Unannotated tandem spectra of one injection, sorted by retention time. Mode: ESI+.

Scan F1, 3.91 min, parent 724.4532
ProductMz	rel. int.
263.137	1
722.439	1
724.455	100

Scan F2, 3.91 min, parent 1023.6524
ProductMz	rel. int.
110.069	12
120.079	7
130.063	10
155.083	7
159.088	29
176.077	7
183.146	11
221.100	58
222.104	7
226.153	8
233.124	6
249.095	100
250.099	13
261.118	6
281.139	7
296.120	7
318.137	7
320.130	38
321.132	6
378.196	6
435.156	74
435.216	8
436.159	11
1018.889	7
1019.135	7
1019.400	11
1019.905	6
1023.652	73

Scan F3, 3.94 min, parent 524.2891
ProductMz	rel. int.
85.028	7
129.051	5
145.048	7
147.063	4
398.337	100
399.340	30
400.340	5

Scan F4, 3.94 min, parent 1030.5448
ProductMz	rel. int.
147.042	1
1028.522	2
1030.543	100

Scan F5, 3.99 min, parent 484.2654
ProductMz	rel. int.
85.029	23
88.037	14
116.032	13
127.037	23
136.071	6
145.046	8
180.064	9
208.053	6
225.008	6
226.072	6
262.088	7
380.325	10
381.332	6
396.318	5
398.333	100
399.337	38
413.193	6

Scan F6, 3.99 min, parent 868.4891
ProductMz	rel. int.
866.475	26
868.491	100

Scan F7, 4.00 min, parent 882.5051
ProductMz	rel. int.
129.051	2
147.061	2
167.106	1
181.117	1
213.158	1
271.203	1
293.094	1
383.322	1
395.287	2
398.336	2
413.299	5
414.301	1
560.385	3
561.381	1
575.349	4
576.357	1
706.443	3
707.437	1
721.406	1
722.439	2
866.482	2
867.475	2
868.490	20
869.492	10
870.496	3
871.503	1
880.464	1
882.506	100

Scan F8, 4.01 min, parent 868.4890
ProductMz	rel. int.
866.473	5
868.490	100

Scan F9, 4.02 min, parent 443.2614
ProductMz	rel. int.
85.027	5
398.334	100
399.337	31
400.340	4

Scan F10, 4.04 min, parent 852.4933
ProductMz	rel. int.
850.477	10
852.495	100

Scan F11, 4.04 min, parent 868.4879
ProductMz	rel. int.
868.488	100
868.882	1

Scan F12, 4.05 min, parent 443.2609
ProductMz	rel. int.
85.027	8
129.050	6
398.334	100
399.338	32
400.346	10

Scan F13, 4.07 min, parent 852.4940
ProductMz	rel. int.
850.479	1
852.496	100

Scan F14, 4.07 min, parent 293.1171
ProductMz	rel. int.
71.015	7
71.048	28
83.047	42
85.027	100
87.041	7
95.045	8
97.026	7
99.042	17
101.056	11
109.028	12
111.041	90
113.020	7
113.056	14
121.061	10
123.040	9
125.055	15
127.036	12
129.051	43
135.039	8
137.058	9
147.063	9
153.051	76
157.045	8
163.055	6
171.061	42
177.050	7
213.072	8
239.086	20

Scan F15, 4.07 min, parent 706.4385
ProductMz	rel. int.
704.422	3
706.439	100

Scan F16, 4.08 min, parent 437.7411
ProductMz	rel. int.
71.048	4
85.027	9
129.052	9
147.063	4
398.335	100
399.338	27
400.343	7

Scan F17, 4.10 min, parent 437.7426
ProductMz	rel. int.
85.026	6
129.051	6
398.334	100
399.338	28
400.347	4
437.742	8

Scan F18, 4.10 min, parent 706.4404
ProductMz	rel. int.
120.078	1
129.100	1
217.128	1
245.126	1
265.152	1
362.199	1
398.337	1
704.424	12
706.439	100

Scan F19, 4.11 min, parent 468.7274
ProductMz	rel. int.
81.069	8
98.982	5
111.042	15
137.125	4
151.012	6
203.019	4
209.016	8
219.015	9
227.025	13
237.023	8
272.062	6
308.673	9
317.678	9
318.179	5
335.087	7
381.327	4
398.335	100
399.340	23
400.327	4

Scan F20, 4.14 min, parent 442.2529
ProductMz	rel. int.
85.026	11
183.174	5
398.335	100
399.341	23
400.337	7

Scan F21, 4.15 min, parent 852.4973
ProductMz	rel. int.
850.480	2
852.496	100

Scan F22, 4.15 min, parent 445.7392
ProductMz	rel. int.
85.027	15
398.335	100
399.340	27
400.342	5
445.733	12

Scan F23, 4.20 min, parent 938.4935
ProductMz	rel. int.
398.336	1
894.506	4
895.507	2
896.508	1
936.489	1
938.495	100

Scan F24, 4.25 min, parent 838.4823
ProductMz	rel. int.
116.069	1
129.099	1
147.041	1
838.481	100

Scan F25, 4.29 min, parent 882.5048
ProductMz	rel. int.
880.491	3
882.507	100

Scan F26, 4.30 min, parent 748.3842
ProductMz	rel. int.
85.027	12
97.026	7
109.027	5
127.036	22
129.097	5
145.046	83
163.057	49
182.079	4
191.175	13
209.187	32
210.189	4
227.196	100
228.201	17
325.109	14

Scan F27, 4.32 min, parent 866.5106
ProductMz	rel. int.
116.069	1
120.080	1
136.074	1
187.140	1
864.496	2
866.512	100

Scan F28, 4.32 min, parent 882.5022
ProductMz	rel. int.
70.064	2
116.068	7
117.071	2
129.105	2
136.072	4
145.051	2
147.076	2
187.141	3
217.131	3
245.125	2
317.063	2
868.350	2
877.970	2
880.484	6
882.505	100

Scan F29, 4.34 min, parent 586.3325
ProductMz	rel. int.
85.027	19
97.027	10
99.042	7
109.026	5
121.099	5
127.036	21
135.114	10
139.110	8
143.108	4
145.046	50
146.049	8
149.128	6
153.125	11
157.118	7
163.058	17
171.133	4
191.176	47
192.179	10
209.186	66
210.190	12
216.119	4
227.197	100
228.201	18
558.003	4

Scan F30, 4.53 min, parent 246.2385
ProductMz	rel. int.
88.073	10
106.085	13
228.226	22
229.235	4
246.239	100

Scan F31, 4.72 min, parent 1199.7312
ProductMz	rel. int.
86.095	28
116.068	100
117.070	7
120.078	15
136.072	29
143.114	6
187.142	9
215.137	6
229.151	46
230.153	7
237.118	4
1119.937	5
1167.980	4
1176.965	4
1177.468	5
1181.225	4
1185.972	4
1186.220	8
1186.487	7
1190.740	4
1190.981	7
1191.234	6
1194.480	6
1194.980	7
1195.200	4
1195.476	5
1195.734	6

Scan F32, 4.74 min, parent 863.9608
ProductMz	rel. int.
86.094	24
116.068	59
117.071	5
120.078	100
121.082	6
129.099	5
136.073	29
137.075	7
143.118	7
176.104	7
177.098	72
178.101	12
187.141	12
189.082	5
205.092	25
221.125	7
229.152	17
234.143	10
237.120	38
238.123	6
254.140	5
265.109	9
286.106	6
288.129	8
305.180	5
306.139	12
362.233	5
423.187	7

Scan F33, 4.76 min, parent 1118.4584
ProductMz	rel. int.
86.095	21
116.068	100
117.072	7
120.078	17
136.073	23
143.114	7
187.141	14
229.151	41
1097.448	8
1097.696	6
1104.698	10
1104.951	11
1105.197	14
1105.452	10
1105.700	8
1109.201	8
1109.450	6
1109.703	9
1109.951	7
1113.455	7
1113.705	17
1113.955	31
1114.208	29
1114.456	24
1114.705	20
1114.953	11
1115.207	6
1118.456	30

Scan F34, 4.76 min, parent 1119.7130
ProductMz	rel. int.
86.095	26
116.068	100
117.072	7
120.078	17
136.073	24
187.140	18
215.135	6
229.151	43
1097.444	9
1097.697	7
1104.703	9
1104.949	15
1105.202	13
1105.447	9
1105.701	7
1109.204	8
1109.447	10
1109.701	8
1109.950	7
1113.452	11
1113.702	25
1113.957	34
1114.206	33
1114.456	22
1114.705	14
1114.962	8
1117.958	11
1118.206	29

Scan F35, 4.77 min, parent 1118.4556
ProductMz	rel. int.
86.096	23
116.068	100
117.071	7
120.078	17
136.073	28
143.115	6
187.140	18
215.137	7
229.151	38
230.154	6
237.118	7
1097.696	6
1104.700	5
1104.946	9
1105.197	10
1105.450	8
1109.450	9
1109.706	7
1109.952	8
1113.452	8
1113.703	19
1113.954	27
1114.204	26
1114.453	23
1114.706	18
1114.955	11
1115.204	6
1118.454	23

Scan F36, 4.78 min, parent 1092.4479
ProductMz	rel. int.
70.066	5
86.093	19
87.099	5
116.068	100
117.072	7
120.078	26
136.072	16
143.116	11
171.109	6
177.098	8
187.143	21
199.067	5
201.118	4
215.133	5
217.080	7
229.151	45
230.154	9
237.119	10
254.145	6
1022.910	4
1035.423	4
1080.441	5
1092.450	17

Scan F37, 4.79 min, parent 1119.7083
ProductMz	rel. int.
86.095	29
116.068	100
117.071	7
120.078	15
136.073	27
143.115	5
187.140	21
215.135	6
229.150	41
230.151	5
237.120	7
1097.198	5
1097.443	6
1097.698	8
1097.951	6
1104.695	7
1104.947	11
1105.198	10
1105.454	7
1113.453	5
1113.703	20
1113.953	25
1114.206	22
1114.452	17
1114.707	10
1114.952	6
1117.954	5
1118.206	13

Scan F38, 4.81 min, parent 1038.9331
ProductMz	rel. int.
86.095	13
116.068	65
120.078	50
121.082	7
129.100	8
136.072	21
143.115	4
177.099	100
178.101	10
187.142	13
201.120	4
205.093	32
206.098	5
217.077	4
229.150	28
234.140	14
237.119	33
260.135	5
265.114	8
288.129	15
306.139	22
307.139	4
362.232	6
423.196	5
1010.157	4
1010.658	5
1038.930	22

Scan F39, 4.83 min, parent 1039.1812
ProductMz	rel. int.
70.067	5
86.095	12
116.067	70
117.072	5
120.078	55
121.083	6
129.099	8
136.072	21
143.115	4
171.110	4
173.125	5
177.099	100
178.103	8
187.141	5
201.120	4
205.093	35
206.099	6
229.151	35
234.140	21
237.120	31
249.121	5
272.154	6
288.129	17
306.142	17
362.234	9
423.194	6
1034.418	4
1039.184	12

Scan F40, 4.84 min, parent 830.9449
ProductMz	rel. int.
70.065	5
86.094	19
116.068	53
120.078	95
121.082	10
129.097	8
136.072	26
143.115	5
177.099	100
178.098	13
187.140	10
189.083	5
201.120	4
205.094	23
229.150	27
234.137	10
237.119	37
238.121	6
251.101	6
265.113	6
362.229	6
423.197	5

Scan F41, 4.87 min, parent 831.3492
ProductMz	rel. int.
86.095	15
116.068	41
117.073	5
120.078	100
121.081	9
129.098	10
136.073	28
143.116	8
177.099	70
178.101	8
187.141	8
192.098	5
205.092	25
229.148	20
234.139	11
237.119	31
238.123	5
265.113	7
288.132	6
306.137	5
423.197	6

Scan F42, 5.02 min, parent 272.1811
ProductMz	rel. int.
107.083	6
109.098	23
111.077	10
123.078	4
125.093	12
135.079	14
135.114	7
137.093	15
139.073	19
149.129	25
151.145	33
153.088	5
167.140	26
175.146	6
177.124	4
191.138	10
193.156	7
195.134	100
196.137	9
255.158	7

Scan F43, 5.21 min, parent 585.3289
ProductMz	rel. int.
123.114	20
159.062	11
176.086	4
202.105	11
216.119	100
217.123	12
242.133	5
324.213	6
371.211	24
372.216	5
585.329	29

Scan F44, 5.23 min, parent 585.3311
ProductMz	rel. int.
102.091	5
123.114	13
159.062	12
176.086	5
216.119	100
217.121	14
242.135	5
558.004	5
585.332	16

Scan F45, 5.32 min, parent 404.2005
ProductMz	rel. int.
93.068	17
105.068	100
106.071	9
111.042	8
119.047	18
121.062	87
122.065	8
129.051	13
147.062	7

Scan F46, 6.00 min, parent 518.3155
ProductMz	rel. int.
104.106	17
124.997	5
184.070	100
500.304	5
518.316	25

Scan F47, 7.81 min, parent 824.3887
ProductMz	rel. int.
126.053	6
138.054	21
144.063	6
168.063	15
186.073	17
204.084	33
261.032	4
280.263	5
298.272	6
366.140	12
367.138	4
534.490	6
552.493	100
553.496	35
554.496	8

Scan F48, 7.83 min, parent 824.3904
ProductMz	rel. int.
126.057	4
138.052	32
144.064	4
168.063	20
169.067	5
186.073	12
204.085	34
261.035	7
262.249	4
298.271	6
366.138	12
367.144	4
437.057	5
552.495	100
553.495	44
554.501	11
555.498	5
640.135	6

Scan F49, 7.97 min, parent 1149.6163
ProductMz	rel. int.
162.074	8
261.035	10
552.495	100
553.499	33
554.502	6
598.133	11
1149.621	13

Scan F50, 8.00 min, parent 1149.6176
ProductMz	rel. int.
162.076	10
261.034	10
552.495	100
553.498	33
554.500	8
598.132	13
1149.620	11

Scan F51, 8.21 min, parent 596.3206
ProductMz	rel. int.
96.043	7
109.026	5
126.053	31
138.053	100
139.057	9
144.065	25
168.065	24
186.074	20
204.085	24
261.035	7
262.251	12
263.245	5
280.262	23
281.266	4
298.272	14
299.266	6
534.487	6
552.496	71
553.502	34
554.505	7

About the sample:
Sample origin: Solanum tuberosum
Mass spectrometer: maXis
Preparation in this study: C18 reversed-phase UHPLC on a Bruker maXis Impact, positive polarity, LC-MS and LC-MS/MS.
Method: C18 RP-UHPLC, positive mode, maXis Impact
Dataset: Food potato 2018
